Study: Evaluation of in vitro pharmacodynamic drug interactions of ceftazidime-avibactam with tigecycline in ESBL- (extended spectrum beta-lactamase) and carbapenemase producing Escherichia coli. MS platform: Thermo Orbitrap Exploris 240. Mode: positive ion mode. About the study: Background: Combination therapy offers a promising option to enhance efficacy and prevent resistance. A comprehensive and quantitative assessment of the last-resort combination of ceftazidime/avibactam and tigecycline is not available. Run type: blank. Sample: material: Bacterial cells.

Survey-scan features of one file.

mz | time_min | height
72.044 | 10.89 | 1.3e4
140.070 | 10.91 | 3.2e4
442.337 | 10.91 | 1.3e4
196.126 | 10.91 | 1.2e4
120.065 | 10.92 | 4.2e5
685.202 | 10.92 | 2.0e4
135.084 | 10.92 | 1.6e4
336.310 | 10.92 | 1.3e4
84.081 | 10.94 | 1.7e5
521.772 | 10.94 | 2.2e4
117.067 | 10.94 | 1.9e4
126.091 | 10.94 | 1.8e4
393.339 | 10.94 | 1.7e4
132.098 | 10.95 | 1.5e4
148.060 | 10.97 | 3.3e4
174.956 | 10.97 | 1.4e4
664.456 | 10.97 | 1.3e4
195.113 | 10.98 | 3.7e4
124.039 | 10.98 | 1.3e4
194.117 | 11.00 | 1.5e5
140.070 | 11.00 | 3.3e4
184.889 | 11.00 | 1.4e4
252.134 | 11.00 | 1.4e4
319.284 | 11.01 | 2.2e4
204.142 | 11.01 | 1.4e4
226.180 | 11.01 | 1.4e4
195.112 | 11.03 | 3.5e4
148.087 | 11.04 | 1.4e4
84.081 | 11.06 | 1.7e5
134.081 | 11.07 | 1.9e5
157.133 | 11.07 | 2.2e4
222.112 | 11.07 | 1.7e4
527.849 | 11.07 | 1.5e4
132.104 | 11.09 | 3.1e4
520.332 | 11.09 | 1.5e4
117.067 | 11.11 | 1.5e4
173.074 | 11.11 | 1.4e4
181.097 | 11.12 | 5.1e4
220.108 | 11.12 | 1.3e4
223.107 | 11.14 | 1.9e4
